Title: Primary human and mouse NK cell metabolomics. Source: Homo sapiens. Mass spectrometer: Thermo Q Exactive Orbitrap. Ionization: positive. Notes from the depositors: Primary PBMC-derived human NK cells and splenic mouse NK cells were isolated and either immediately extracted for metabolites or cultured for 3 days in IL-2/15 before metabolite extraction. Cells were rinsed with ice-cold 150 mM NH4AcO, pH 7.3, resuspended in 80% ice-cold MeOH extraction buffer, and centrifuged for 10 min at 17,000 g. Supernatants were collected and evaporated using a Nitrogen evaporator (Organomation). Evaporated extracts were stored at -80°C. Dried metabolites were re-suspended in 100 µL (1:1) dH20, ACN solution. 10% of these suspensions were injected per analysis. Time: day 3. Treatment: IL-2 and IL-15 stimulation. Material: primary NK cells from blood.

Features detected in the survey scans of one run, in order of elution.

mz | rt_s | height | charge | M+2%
199.096 | 1570 | 4.0e3 | - | -
429.059 | 1574 | 2.0e4 | 1 | 74
90.055 | 1574 | 4.2e3 | - | -
515.986 | 1574 | 4.0e3 | - | -
150.112 | 1574 | 3.3e3 | - | -
338.313 | 1577 | 5.7e3 | - | -
227.091 | 1577 | 4.1e3 | - | -
132.065 | 1577 | 4.1e3 | - | -
200.968 | 1577 | 3.1e3 | - | -
158.190 | 1580 | 1.0e4 | - | -
415.013 | 1580 | 4.2e3 | - | -
168.102 | 1580 | 4.2e3 | - | -
153.066 | 1580 | 3.8e3 | - | -
152.070 | 1580 | 3.7e3 | - | -
253.216 | 1580 | 3.2e3 | - | -
112.108 | 1583 | 2.9e4 | - | -
432.062 | 1583 | 4.4e3 | - | -
227.200 | 1587 | 4.8e3 | - | -
89.079 | 1587 | 4.3e3 | - | -
546.486 | 1590 | 4.6e3 | - | -
112.120 | 1590 | 4.5e3 | - | -
445.119 | 1590 | 4.3e3 | - | -
284.294 | 1590 | 4.1e3 | - | -
209.128 | 1590 | 4.0e3 | - | -
340.320 | 1590 | 3.8e3 | - | -
112.100 | 1590 | 3.7e3 | - | -
95.086 | 1597 | 7.8e4 | - | -
357.112 | 1597 | 4.1e3 | - | -
145.133 | 1597 | 3.6e3 | - | -
328.201 | 1600 | 5.1e3 | - | -
353.323 | 1600 | 4.1e3 | - | -
216.195 | 1600 | 4.1e3 | - | -
170.129 | 1600 | 3.7e3 | - | -
227.091 | 1600 | 3.7e3 | - | -
127.050 | 1603 | 5.0e3 | - | -
138.091 | 1603 | 4.6e3 | - | -
140.082 | 1603 | 4.5e3 | - | -
165.102 | 1603 | 4.0e3 | - | -
141.113 | 1606 | 1.2e4 | - | -
153.138 | 1606 | 3.6e3 | - | -
